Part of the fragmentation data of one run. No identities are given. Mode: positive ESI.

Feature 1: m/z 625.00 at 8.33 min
[84.9602,34]
[91.0548,23]
[95.0858,15]
[105.0712,14]
[109.1014,16]
[112.1128,18]
[131.0854,18]
[149.0242,22]
[201.0471,38]
[207.0659,25]
[210.0870,28]
[236.2015,17]
[248.2013,24]
[265.1076,35]
[279.0935,35]
[282.2217,19]
[291.1923,18]
[312.2704,16]
[314.2851,36]
[315.1571,32]
[316.3009,23]
[326.2838,31]
[328.2997,35]
[333.2054,17]
[359.2193,22]
[369.2614,20]
[381.2614,32]
[411.2059,100]
[412.2095,18]
[417.2817,40]
[427.2094,21]
[443.2050,61]
[444.2094,15]
[471.1661,15]
[497.2357,58]
[547.2665,17]

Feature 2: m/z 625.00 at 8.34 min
[84.9596,34]
[91.0544,20]
[95.0859,17]
[112.1123,17]
[149.0231,19]
[201.0465,40]
[207.0664,27]
[210.0870,32]
[236.2016,19]
[248.2022,28]
[265.1075,47]
[279.0926,40]
[280.2069,16]
[282.2216,19]
[291.1926,16]
[294.2220,16]
[314.2837,37]
[315.1557,19]
[316.3010,26]
[326.2830,32]
[328.3003,37]
[333.2030,17]
[335.2195,16]
[359.2197,27]
[381.2608,41]
[411.2070,100]
[412.2132,20]
[413.2879,15]
[417.2815,34]
[427.2104,24]
[443.2062,42]
[447.2739,15]
[471.1658,19]
[497.2354,71]
[498.2420,15]
[561.3262,16]

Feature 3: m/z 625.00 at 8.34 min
[84.9598,36]
[91.0546,19]
[95.0860,21]
[109.1017,17]
[112.1125,20]
[149.0233,27]
[201.0471,46]
[207.0660,34]
[210.0870,39]
[236.2003,24]
[248.2004,25]
[265.1069,56]
[279.0936,41]
[280.2061,20]
[282.2221,21]
[290.2853,17]
[291.1932,18]
[294.2227,16]
[314.2836,39]
[316.3011,24]
[326.2838,37]
[328.2996,44]
[359.2201,25]
[369.2637,17]
[381.2595,33]
[411.2085,100]
[412.2130,25]
[413.2884,16]
[417.2817,23]
[427.2073,24]
[443.2050,33]
[447.2746,16]
[471.1639,26]
[497.2361,76]
[498.2429,20]
[561.3264,21]

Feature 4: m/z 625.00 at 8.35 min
[84.9598,37]
[91.0548,20]
[112.1137,18]
[149.0248,31]
[201.0467,45]
[207.0658,35]
[210.0865,48]
[215.0915,18]
[236.2009,26]
[248.2015,30]
[265.1077,69]
[279.0935,47]
[280.2064,19]
[282.2237,23]
[294.2217,17]
[300.2706,17]
[302.2854,19]
[312.2696,17]
[314.2849,41]
[316.3005,25]
[326.2846,33]
[328.3007,46]
[335.2201,19]
[359.2190,21]
[369.2621,18]
[381.1328,19]
[381.2612,26]
[411.2086,93]
[413.2863,18]
[417.2789,18]
[427.2099,25]
[443.2051,22]
[471.1661,33]
[497.2355,100]
[498.2415,25]
[561.3224,17]

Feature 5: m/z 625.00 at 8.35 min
[84.9604,30]
[91.0543,15]
[95.0858,13]
[109.1020,13]
[112.1127,14]
[149.0235,19]
[201.0463,29]
[207.0648,25]
[210.0869,47]
[215.0910,14]
[236.2018,20]
[248.2016,24]
[265.1071,52]
[279.0935,34]
[280.2064,20]
[282.2209,15]
[312.2689,13]
[314.2838,28]
[316.3003,13]
[326.2837,23]
[328.3002,31]
[335.2179,14]
[339.1784,13]
[351.1826,12]
[359.2202,15]
[369.2606,12]
[381.1326,14]
[381.2594,12]
[411.2105,68]
[427.2086,15]
[443.2139,18]
[445.2777,13]
[471.1654,25]
[497.2361,100]
[498.2408,24]
[555.2635,20]

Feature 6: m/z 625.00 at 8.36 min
[84.9600,23]
[112.1123,12]
[121.1015,11]
[149.0237,16]
[201.0473,30]
[207.0657,24]
[210.0865,44]
[215.0906,11]
[236.2021,18]
[248.2016,19]
[265.1078,47]
[279.0935,26]
[280.2057,18]
[282.2217,15]
[294.2224,11]
[300.2862,15]
[314.2846,24]
[316.2996,11]
[326.2843,21]
[327.1694,21]
[328.2997,24]
[335.2203,14]
[339.1806,14]
[351.1814,12]
[359.2212,14]
[369.2601,12]
[381.1322,11]
[397.1836,11]
[411.2100,57]
[412.2135,12]
[427.2101,13]
[447.2747,11]
[471.1657,21]
[497.2363,100]
[498.2405,22]
[555.2628,24]

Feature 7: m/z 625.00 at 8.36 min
[84.9601,24]
[91.0543,13]
[95.0861,11]
[109.1018,11]
[110.0337,11]
[149.0234,16]
[201.0465,22]
[207.0658,23]
[210.0870,48]
[215.0902,11]
[236.2013,15]
[248.2012,17]
[265.1074,42]
[279.0948,25]
[280.2065,20]
[282.2219,14]
[300.2881,22]
[314.2847,24]
[316.3014,14]
[326.2848,18]
[327.1674,40]
[328.3001,23]
[335.2199,12]
[339.1793,18]
[351.1841,15]
[359.2185,19]
[365.1934,11]
[411.2091,57]
[412.2126,11]
[445.2777,14]
[447.2767,11]
[471.1647,16]
[497.2365,100]
[498.2412,23]
[529.2750,11]
[555.2632,32]

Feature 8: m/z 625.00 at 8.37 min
[84.9598,24]
[91.0547,13]
[149.0242,15]
[201.0472,25]
[207.0659,21]
[210.0867,45]
[223.1081,13]
[228.2330,24]
[236.2018,15]
[248.2020,20]
[265.1075,43]
[279.0934,27]
[280.2058,19]
[282.2215,15]
[300.2879,31]
[314.2841,22]
[316.3004,13]
[326.2852,20]
[327.1677,69]
[328.2992,23]
[335.2175,13]
[339.1791,23]
[351.1826,13]
[359.2189,29]
[365.1932,18]
[369.2604,15]
[375.3366,13]
[389.1578,14]
[397.1842,17]
[411.2106,59]
[412.2145,13]
[445.2776,13]
[471.1664,17]
[497.2358,100]
[498.2407,23]
[555.2616,30]

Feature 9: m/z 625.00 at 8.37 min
[84.9602,25]
[95.0860,13]
[149.0241,15]
[201.0466,25]
[207.0663,26]
[210.0872,35]
[223.1069,14]
[228.2325,30]
[248.2027,16]
[265.1076,43]
[279.0941,26]
[280.2056,17]
[282.2218,15]
[300.2873,35]
[314.2844,20]
[316.3001,14]
[326.2844,20]
[327.1685,100]
[328.1720,17]
[328.2992,24]
[335.2194,17]
[339.1793,26]
[359.2188,40]
[365.1924,23]
[369.2614,16]
[375.3382,19]
[389.1568,19]
[397.1843,24]
[411.2120,59]
[412.3205,17]
[471.1656,16]
[497.2361,84]
[498.2421,20]
[517.2536,18]
[555.2624,25]
[621.4147,15]

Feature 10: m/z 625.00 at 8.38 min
[84.9599,20]
[91.0551,13]
[149.0233,17]
[201.0468,22]
[207.0663,25]
[210.0866,19]
[223.1082,17]
[228.2324,32]
[248.2017,16]
[265.1071,41]
[279.0945,24]
[280.2064,16]
[300.2875,31]
[314.2845,21]
[316.3009,13]
[326.2837,16]
[327.1680,100]
[328.1715,16]
[328.3000,20]
[335.2196,16]
[339.1797,22]
[359.2201,42]
[365.1945,24]
[369.2616,15]
[375.3367,19]
[389.1579,21]
[397.1839,26]
[411.2115,50]
[412.3211,42]
[471.1663,18]
[497.2361,62]
[498.2410,14]
[517.2524,20]
[545.2479,13]
[555.2643,15]
[621.4167,15]

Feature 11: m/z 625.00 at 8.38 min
[84.9601,22]
[91.0548,17]
[149.0244,19]
[201.0469,23]
[207.0658,26]
[210.0870,14]
[223.1086,17]
[228.2330,29]
[248.2013,17]
[256.1706,18]
[265.1070,46]
[279.0940,25]
[300.2885,18]
[314.2843,22]
[316.2997,15]
[326.2843,18]
[327.1680,100]
[328.1719,17]
[328.3004,21]
[335.2184,15]
[339.1815,22]
[359.2191,45]
[365.1929,19]
[369.2611,15]
[375.3372,20]
[389.1574,18]
[397.1828,24]
[411.2132,44]
[412.3212,76]
[413.3222,21]
[429.1925,14]
[471.1662,18]
[497.2361,49]
[517.2519,18]
[545.2465,23]
[621.4153,17]

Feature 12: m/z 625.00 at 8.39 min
[84.9603,22]
[91.0546,15]
[149.0240,24]
[201.0465,24]
[207.0655,35]
[228.2324,16]
[248.2019,16]
[256.1702,30]
[265.1076,52]
[279.0935,23]
[280.2077,14]
[282.2229,13]
[300.2876,13]
[314.2846,19]
[316.3007,14]
[320.2572,14]
[326.2843,18]
[327.1688,77]
[328.3011,20]
[335.2195,16]
[339.1808,16]
[359.2195,35]
[365.1926,15]
[369.2596,16]
[389.1579,14]
[397.1833,23]
[411.2115,38]
[412.3212,100]
[413.1229,13]
[413.3233,26]
[429.1904,41]
[471.1661,21]
[497.2368,34]
[517.2546,16]
[545.2472,33]
[621.4156,20]

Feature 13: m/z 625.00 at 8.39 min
[84.9597,22]
[91.0543,15]
[149.0235,34]
[201.0460,24]
[207.0653,46]
[229.0478,16]
[248.2017,17]
[256.1693,33]
[265.1071,60]
[279.0935,26]
[280.2058,15]
[282.2210,14]
[314.2848,19]
[316.3002,12]
[320.2583,14]
[326.2852,16]
[327.1686,49]
[328.3006,23]
[335.2197,13]
[339.1819,19]
[359.2209,29]
[381.2612,19]
[397.1830,19]
[411.2094,30]
[412.3209,92]
[413.1241,17]
[413.3231,27]
[429.1898,100]
[430.1913,22]
[461.3053,19]
[471.1647,26]
[476.2929,13]
[497.2360,26]
[545.2480,34]
[619.1818,19]
[621.4170,24]

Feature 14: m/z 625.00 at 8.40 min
[84.9600,10]
[91.0548,6]
[149.0235,20]
[173.0593,10]
[189.0564,6]
[201.0466,12]
[207.0657,29]
[229.0474,11]
[248.2010,8]
[256.1700,16]
[265.1080,31]
[279.0932,10]
[280.2063,7]
[291.1918,6]
[314.2849,8]
[326.2851,8]
[327.1685,12]
[328.2999,11]
[339.1827,8]
[355.0831,7]
[359.2190,8]
[381.2619,12]
[411.2072,12]
[412.3207,31]
[413.1244,10]
[413.3236,8]
[429.1886,100]
[430.1923,22]
[461.3075,8]
[471.1657,13]
[476.2943,6]
[497.2367,12]
[534.2092,6]
[545.2468,13]
[619.1816,16]
[621.4170,12]

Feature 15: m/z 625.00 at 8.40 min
[84.9601,6]
[105.0342,5]
[149.0237,17]
[173.0600,10]
[189.0555,4]
[201.0466,5]
[207.0658,23]
[229.0477,9]
[236.2018,4]
[248.2018,4]
[256.1700,9]
[265.1077,20]
[279.0941,6]
[282.2220,5]
[314.2852,5]
[326.2849,4]
[328.3010,7]
[339.1838,4]
[355.0815,5]
[381.2618,8]
[411.2070,5]
[412.3209,10]
[413.1241,8]
[429.1887,100]
[430.1919,23]
[431.1958,4]
[461.3073,5]
[471.1660,8]
[476.2917,4]
[497.2357,8]
[498.3071,4]
[534.2117,5]
[545.2479,5]
[619.1808,14]
[620.1845,4]
[621.4149,8]

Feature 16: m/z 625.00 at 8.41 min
[84.9597,4]
[105.0339,4]
[135.0812,3]
[149.0237,14]
[173.0600,10]
[189.0558,3]
[201.0473,4]
[207.0656,20]
[229.0476,9]
[248.2022,3]
[256.1691,4]
[265.1082,16]
[279.0938,4]
[280.2061,3]
[282.2223,3]
[291.1913,2]
[314.2849,3]
[326.2849,3]
[328.3008,4]
[355.0817,4]
[381.2607,5]
[411.2051,3]
[412.3227,4]
[413.1239,7]
[429.1886,100]
[430.1925,23]
[431.1964,4]
[454.2819,3]
[471.1661,6]
[476.2950,3]
[497.2354,6]
[498.3076,2]
[534.2099,4]
[619.1815,14]
[620.1840,4]
[621.4165,6]

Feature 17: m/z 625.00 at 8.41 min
[84.9601,3]
[105.0339,5]
[135.0807,2]
[149.0238,15]
[173.0601,10]
[189.0553,3]
[201.0479,4]
[207.0656,21]
[210.0879,2]
[229.0478,9]
[256.1695,2]
[265.1086,16]
[266.1119,2]
[279.0941,4]
[280.2076,2]
[282.2217,2]
[314.2856,3]
[328.3001,4]
[355.0817,4]
[381.2601,4]
[413.1233,7]
[429.1888,100]
[429.3986,2]
[430.1925,23]
[431.1949,3]
[471.1662,7]
[476.2951,3]
[497.2362,6]
[498.3075,3]
[520.3237,2]
[534.2115,3]
[561.1410,2]
[585.2745,3]
[619.1810,15]
[620.1863,5]
[621.4178,6]

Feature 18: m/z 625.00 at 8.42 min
[84.9595,3]
[105.0340,5]
[135.0809,2]
[149.0237,16]
[173.0599,11]
[189.0546,3]
[201.0470,4]
[207.0652,23]
[208.0689,2]
[210.0865,3]
[229.0471,9]
[247.0967,2]
[265.1074,17]
[279.0935,3]
[282.2217,2]
[297.0405,2]
[314.2841,2]
[328.2999,4]
[355.0812,5]
[381.2601,2]
[413.1229,7]
[429.1884,100]
[429.3979,2]
[430.1917,23]
[431.1938,3]
[454.2820,2]
[471.1654,7]
[476.2929,3]
[497.2360,8]
[498.3079,2]
[534.2092,3]
[561.1404,3]
[585.2722,3]
[619.1813,16]
[620.1847,6]
[621.4163,7]

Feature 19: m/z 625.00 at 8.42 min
[84.9601,4]
[105.0335,4]
[149.0239,20]
[173.0599,9]
[189.0560,4]
[201.0473,4]
[207.0658,28]
[208.0692,3]
[210.0876,5]
[229.0477,11]
[265.1081,19]
[266.1106,3]
[279.0936,4]
[282.2225,3]
[314.2846,3]
[326.2849,3]
[328.3007,4]
[355.0818,5]
[413.1239,8]
[429.1888,100]
[430.1925,22]
[431.1949,3]
[454.2817,3]
[471.1650,7]
[476.2942,4]
[497.2368,12]
[498.2397,2]
[498.3069,4]
[520.3203,3]
[534.2114,3]
[561.1391,3]
[585.2734,4]
[619.1815,19]
[620.1847,6]
[621.4178,9]
[622.4238,2]

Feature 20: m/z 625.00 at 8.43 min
[84.9599,5]
[105.0338,4]
[149.0236,23]
[173.0596,9]
[189.0553,5]
[201.0466,5]
[207.0656,33]
[208.0690,3]
[210.0869,10]
[229.0478,13]
[248.2025,3]
[265.1078,24]
[266.1123,3]
[279.0938,6]
[282.2216,3]
[314.2852,4]
[326.2846,3]
[328.3002,6]
[355.0819,6]
[413.1230,10]
[429.1889,100]
[430.1924,22]
[432.2674,4]
[454.2828,5]
[471.1647,9]
[476.2955,6]
[497.2367,22]
[498.2408,6]
[498.3073,6]
[520.3209,4]
[561.1392,3]
[585.2740,4]
[619.1821,24]
[620.1857,7]
[621.4182,15]
[622.4199,4]

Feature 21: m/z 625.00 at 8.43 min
[84.9601,8]
[105.0344,6]
[149.0235,32]
[173.0599,9]
[189.0565,7]
[201.0472,10]
[207.0654,46]
[210.0865,20]
[229.0475,18]
[250.1599,7]
[265.1075,32]
[279.0934,9]
[282.2217,5]
[326.2847,5]
[328.3002,9]
[351.1806,5]
[355.0816,9]
[411.2076,5]
[413.1232,13]
[429.1881,100]
[430.1924,23]
[432.2682,6]
[454.2819,9]
[471.1657,11]
[476.2943,10]
[497.2358,40]
[498.2399,9]
[498.3057,10]
[520.3195,8]
[542.3323,5]
[553.1689,7]
[585.2748,6]
[619.1811,33]
[620.1844,10]
[621.4174,29]
[622.4207,8]

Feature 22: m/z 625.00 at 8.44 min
[84.9601,11]
[110.0340,9]
[149.0238,42]
[173.0594,9]
[189.0561,8]
[201.0475,13]
[207.0658,56]
[210.0866,34]
[229.0480,21]
[250.1601,13]
[265.1077,38]
[279.0930,13]
[280.2065,7]
[282.2229,7]
[314.2835,7]
[328.3000,12]
[351.1801,8]
[355.0823,11]
[411.2152,7]
[413.1223,14]
[429.1887,100]
[430.1922,22]
[432.2697,9]
[454.2805,14]
[471.1650,13]
[476.2955,18]
[497.2363,63]
[498.2398,14]
[498.3083,16]
[520.3210,14]
[542.3328,8]
[553.1682,10]
[619.1815,40]
[620.1841,12]
[621.4171,47]
[622.4202,14]

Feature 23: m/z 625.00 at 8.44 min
[84.9603,11]
[110.0341,7]
[149.0236,34]
[173.0605,10]
[189.0548,7]
[201.0469,13]
[207.0655,46]
[210.0866,31]
[221.1213,7]
[229.0476,18]
[250.1597,15]
[265.1075,31]
[279.0934,13]
[326.2849,7]
[328.3003,11]
[351.1823,8]
[355.0822,9]
[411.2127,10]
[413.1239,13]
[429.1891,100]
[430.1923,23]
[432.2696,10]
[454.2805,14]
[471.1656,11]
[476.2945,15]
[497.2364,59]
[498.2396,13]
[498.3068,15]
[498.8113,7]
[520.3187,12]
[542.3344,8]
[553.1675,10]
[619.1812,34]
[620.1851,11]
[621.4180,54]
[622.4215,15]

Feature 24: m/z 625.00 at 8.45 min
[84.9600,7]
[105.0338,5]
[149.0236,22]
[173.0597,10]
[201.0473,8]
[207.0656,30]
[210.0867,18]
[229.0474,11]
[250.1592,10]
[250.2171,5]
[265.1083,18]
[279.0934,8]
[280.2061,5]
[328.3007,7]
[351.1802,5]
[355.0818,6]
[411.2133,8]
[413.1234,9]
[429.1888,100]
[430.1923,23]
[432.2689,6]
[454.2816,10]
[471.1655,5]
[476.2949,10]
[497.2364,34]
[498.2404,8]
[498.3085,10]
[498.8097,5]
[520.3203,9]
[542.3335,6]
[553.1699,6]
[564.3466,5]
[619.1821,22]
[620.1866,7]
[621.4178,38]
[622.4213,13]

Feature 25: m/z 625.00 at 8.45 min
[84.9600,4]
[105.0336,5]
[149.0234,15]
[173.0598,11]
[201.0471,5]
[207.0656,20]
[210.0865,10]
[229.0474,8]
[250.1600,7]
[250.2174,4]
[265.1081,12]
[279.0932,5]
[328.3004,5]
[355.0816,4]
[359.2196,5]
[411.2138,7]
[413.1238,6]
[423.1992,6]
[429.1887,100]
[430.1925,23]
[431.1948,4]
[432.2690,4]
[454.2804,6]
[476.2952,8]
[497.2365,19]
[498.2390,4]
[498.3069,7]
[520.3199,7]
[542.3340,4]
[553.1700,4]
[564.3476,4]
[617.3307,4]
[619.1810,14]
[620.1854,4]
[621.4183,32]
[622.4212,10]

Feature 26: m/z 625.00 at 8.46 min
[84.9601,4]
[105.0342,6]
[149.0238,11]
[173.0600,11]
[201.0478,5]
[207.0658,15]
[210.0872,5]
[229.0476,5]
[250.1599,6]
[250.2168,3]
[265.1083,9]
[279.0935,4]
[328.3010,4]
[359.2194,6]
[411.2146,6]
[413.1252,4]
[414.2740,3]
[423.2000,10]
[429.1887,100]
[430.1923,23]
[431.1965,4]
[432.2679,3]
[454.2826,5]
[476.2954,7]
[476.7978,3]
[497.2365,10]
[498.3075,6]
[498.8093,3]
[515.2643,4]
[520.3210,5]
[542.3335,4]
[564.3492,4]
[619.1821,10]
[620.1866,3]
[621.4182,28]
[622.4218,9]

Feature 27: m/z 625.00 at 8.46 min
[84.9601,3]
[105.0340,6]
[135.0811,3]
[149.0236,9]
[173.0600,11]
[201.0476,4]
[207.0652,11]
[210.0868,4]
[229.0475,4]
[250.1589,4]
[250.2162,3]
[265.1083,7]
[279.0929,4]
[328.3004,3]
[359.2191,8]
[411.2153,5]
[413.1234,3]
[414.2737,4]
[423.1992,20]
[424.2025,4]
[429.1884,100]
[430.1917,22]
[431.1956,3]
[432.2690,3]
[454.2815,5]
[476.2953,6]
[497.2365,7]
[498.3068,5]
[515.2626,7]
[520.3211,5]
[520.8231,3]
[542.3339,4]
[564.3471,3]
[619.1814,8]
[621.4178,30]
[622.4215,9]

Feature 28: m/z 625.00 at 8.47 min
[84.9601,4]
[105.0338,5]
[149.0233,8]
[173.0598,11]
[201.0468,4]
[203.1077,3]
[207.0657,11]
[210.0867,3]
[229.0480,4]
[250.1594,4]
[250.2166,4]
[265.1080,6]
[279.0932,4]
[328.3003,4]
[359.2188,11]
[411.2143,5]
[414.2734,5]
[423.1987,41]
[424.2022,8]
[429.1882,100]
[430.1916,22]
[431.1951,4]
[432.2681,3]
[454.2802,5]
[476.2943,6]
[497.2360,6]
[498.3078,7]
[515.2629,12]
[516.2650,4]
[520.3212,6]
[542.3312,4]
[564.3481,4]
[619.1802,7]
[621.4180,40]
[622.4216,12]
[623.4187,3]

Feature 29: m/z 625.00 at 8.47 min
[84.9598,5]
[105.0340,6]
[149.0233,8]
[173.0596,11]
[201.0469,7]
[203.1064,6]
[207.0654,11]
[210.0864,5]
[250.2169,5]
[265.1075,6]
[276.1018,10]
[279.0942,6]
[328.3003,5]
[359.2191,14]
[411.2164,7]
[414.2738,5]
[423.1991,86]
[424.2024,17]
[425.2088,5]
[429.1885,100]
[430.1920,21]
[432.2688,4]
[454.2814,7]
[476.2934,8]
[497.2359,7]
[498.3080,9]
[515.2629,18]
[516.2678,5]
[520.3213,8]
[542.3341,6]
[564.3466,6]
[611.3384,6]
[619.1813,7]
[621.4182,60]
[622.4214,18]
[623.4175,5]

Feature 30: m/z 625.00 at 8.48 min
[84.9604,4]
[149.0241,6]
[173.0596,7]
[175.1132,4]
[201.0473,6]
[203.1067,8]
[207.0658,8]
[210.0869,5]
[265.1091,5]
[276.1025,20]
[279.0933,6]
[305.1095,8]
[311.1273,14]
[328.3004,5]
[359.2189,10]
[423.1992,100]
[424.2026,20]
[425.2102,6]
[429.1888,54]
[430.1927,12]
[432.2687,4]
[454.2824,7]
[476.2958,8]
[497.2364,6]
[498.3083,8]
[515.2634,15]
[516.2693,4]
[520.3202,7]
[542.3330,6]
[564.3465,5]
[599.2645,5]
[611.3389,6]
[619.1807,4]
[621.4182,62]
[622.4211,19]
[623.4186,5]

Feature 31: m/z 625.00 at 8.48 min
[84.9603,4]
[136.9221,5]
[149.0244,5]
[175.1115,5]
[201.0466,8]
[203.1078,11]
[207.0657,7]
[210.0871,5]
[250.2168,4]
[276.1026,36]
[277.1072,6]
[279.0931,7]
[305.1096,19]
[311.1270,28]
[328.2998,5]
[359.2204,6]
[423.1992,100]
[424.2030,20]
[425.2110,6]
[429.1887,25]
[430.1923,5]
[432.2688,4]
[454.2819,6]
[476.2946,8]
[497.2373,5]
[498.3076,7]
[515.2642,8]
[520.3209,8]
[542.3337,6]
[564.3470,5]
[593.2484,5]
[599.2641,14]
[611.3395,4]
[621.4185,70]
[622.4219,22]
[623.4206,5]

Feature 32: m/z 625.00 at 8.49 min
[117.0913,6]
[119.0860,5]
[136.9219,8]
[142.9393,7]
[147.1146,6]
[175.1131,8]
[201.0465,13]
[203.1066,16]
[207.0665,7]
[248.2010,6]
[250.2164,6]
[276.1024,72]
[277.1063,14]
[279.0938,14]
[289.1332,6]
[305.1100,33]
[311.1267,48]
[328.2993,7]
[423.1990,99]
[424.2029,21]
[425.2101,8]
[429.1889,18]
[432.2694,5]
[454.2826,9]
[476.2943,10]
[498.3076,11]
[520.3214,9]
[542.3342,8]
[547.3468,7]
[564.3483,6]
[593.2463,11]
[599.2637,28]
[600.2676,6]
[621.4185,100]
[622.4217,30]
[623.4167,8]

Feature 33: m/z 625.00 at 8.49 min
[115.0547,5]
[117.0913,6]
[119.0860,6]
[133.0886,5]
[136.9220,8]
[142.9390,7]
[175.1125,7]
[201.0470,16]
[203.1075,14]
[207.0665,6]
[248.2019,6]
[250.2166,6]
[276.1024,76]
[277.1070,15]
[279.0936,19]
[289.1328,5]
[305.1101,34]
[311.1270,50]
[312.1309,5]
[328.2996,7]
[423.1995,68]
[424.2029,14]
[429.1894,19]
[454.2826,7]
[476.2953,9]
[498.3084,10]
[520.3221,9]
[542.3334,7]
[547.2640,11]
[547.3461,6]
[593.2473,14]
[599.2639,31]
[600.2680,7]
[621.4188,100]
[622.4224,31]
[623.4197,8]

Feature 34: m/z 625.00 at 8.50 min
[101.0602,5]
[117.0914,6]
[136.9223,9]
[142.9397,7]
[175.1124,6]
[201.0467,15]
[203.1070,10]
[237.1133,8]
[248.2009,6]
[250.2176,6]
[276.1023,59]
[277.1057,11]
[279.0941,14]
[289.1330,5]
[305.1099,32]
[311.1270,46]
[328.3004,7]
[423.1996,47]
[424.2034,9]
[429.1892,24]
[430.1930,5]
[454.2816,7]
[476.2953,9]
[498.3090,8]
[520.3210,8]
[542.3339,6]
[547.2631,24]
[547.3442,7]
[548.2672,6]
[564.3480,5]
[593.2465,11]
[599.2637,27]
[600.2675,6]
[621.4182,100]
[622.4220,30]
[623.4204,7]

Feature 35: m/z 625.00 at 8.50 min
[117.0913,6]
[136.9216,7]
[142.9392,6]
[201.0469,12]
[203.1071,8]
[237.1132,13]
[248.2017,5]
[250.2162,5]
[276.1023,39]
[277.1053,7]
[279.0934,12]
[289.1332,5]
[293.1765,6]
[305.1098,31]
[311.1267,44]
[312.1304,5]
[328.2999,6]
[423.1987,39]
[424.2028,8]
[429.1888,33]
[430.1927,7]
[454.2815,5]
[476.2936,7]
[498.3080,8]
[520.3212,7]
[542.3344,5]
[547.2631,45]
[547.3436,9]
[548.2664,11]
[564.3455,5]
[593.2462,10]
[599.2636,26]
[600.2678,6]
[621.4186,100]
[622.4222,31]
[623.4210,7]

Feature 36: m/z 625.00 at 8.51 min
[117.0910,5]
[136.9217,6]
[142.9389,6]
[175.1126,5]
[201.0470,12]
[203.1075,8]
[209.1187,5]
[237.1124,17]
[250.2173,5]
[276.1027,19]
[279.0938,13]
[293.1757,7]
[305.1100,26]
[311.1266,37]
[312.1300,5]
[328.2996,6]
[423.1992,42]
[424.2034,9]
[425.2112,4]
[429.1886,37]
[430.1925,8]
[454.2813,5]
[476.2951,7]
[498.3066,6]
[520.3214,6]
[542.3327,5]
[547.2628,66]
[547.3438,10]
[548.2660,17]
[564.3481,4]
[593.2469,9]
[599.2640,21]
[600.2694,5]
[621.4182,100]
[622.4219,30]
[623.4222,7]

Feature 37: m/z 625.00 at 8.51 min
[117.0909,4]
[136.9218,6]
[142.9387,5]
[175.1122,5]
[201.0469,10]
[203.1066,10]
[209.1176,6]
[215.1022,4]
[237.1125,18]
[250.2174,4]
[276.1013,9]
[279.0942,10]
[293.1746,8]
[305.1096,23]
[311.1265,34]
[328.3004,5]
[423.1991,59]
[424.2022,11]
[425.2115,6]
[429.1889,40]
[430.1929,8]
[454.2814,5]
[476.2941,6]
[498.3074,6]
[520.3210,6]
[542.3340,5]
[547.2622,84]
[547.3442,12]
[548.2653,23]
[564.3461,4]
[593.2466,8]
[599.2634,21]
[600.2676,5]
[621.4182,100]
[622.4214,30]
[623.4202,8]

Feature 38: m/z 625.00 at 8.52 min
[117.0916,4]
[119.0863,4]
[136.9225,5]
[142.9386,5]
[175.1133,6]
[201.0472,9]
[203.1073,14]
[209.1178,4]
[237.1125,17]
[250.2174,5]
[279.0940,10]
[293.1750,9]
[305.1100,22]
[311.1270,32]
[328.3010,5]
[423.1993,83]
[424.2028,18]
[425.2116,8]
[429.1888,37]
[430.1925,8]
[454.2812,5]
[476.2950,6]
[498.3083,6]
[520.3206,6]
[542.3351,5]
[547.2629,93]
[547.3449,15]
[548.2667,25]
[549.2678,4]
[564.3466,4]
[593.2480,8]
[599.2641,19]
[600.2689,5]
[621.4183,100]
[622.4219,31]
[623.4218,8]

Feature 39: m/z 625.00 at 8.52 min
[117.0911,4]
[136.9218,5]
[142.9386,4]
[175.1115,6]
[201.0471,7]
[203.1072,14]
[210.0858,5]
[237.1120,13]
[250.2162,4]
[263.1304,4]
[269.2479,4]
[277.1438,4]
[279.0932,8]
[293.1749,6]
[305.1097,19]
[311.1267,31]
[328.3001,5]
[423.1990,100]
[424.2021,21]
[425.2120,10]
[429.1882,26]
[430.1930,5]
[454.2825,4]
[476.2952,6]
[498.3090,6]
[520.3206,6]
[542.3329,4]
[547.2627,80]
[547.3438,18]
[548.2664,21]
[549.2721,4]
[593.2467,6]
[599.2631,17]
[621.4179,98]
[622.4218,30]
[623.4214,7]

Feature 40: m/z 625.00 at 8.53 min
[117.0910,4]
[136.9221,4]
[142.9386,4]
[175.1129,6]
[201.0467,7]
[203.1067,13]
[210.0866,6]
[237.1124,8]
[263.1279,4]
[269.2479,6]
[277.1444,4]
[279.0933,7]
[293.1752,4]
[305.1094,16]
[311.1266,27]
[328.2993,5]
[423.1988,100]
[424.2021,20]
[425.2122,11]
[429.1890,16]
[454.2817,4]
[476.2941,5]
[498.3076,5]
[520.3207,5]
[542.3331,4]
[547.2627,54]
[547.3440,19]
[548.2657,13]
[548.3493,5]
[564.3452,4]
[591.3714,4]
[593.2470,5]
[599.2627,14]
[621.4180,91]
[622.4218,29]
[623.4218,6]

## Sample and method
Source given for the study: cover crops
Method: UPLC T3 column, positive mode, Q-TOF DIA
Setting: hydroponic
Material: root exudate
Project: CoverCrop RootExudates LCMS/MS DIA
Repository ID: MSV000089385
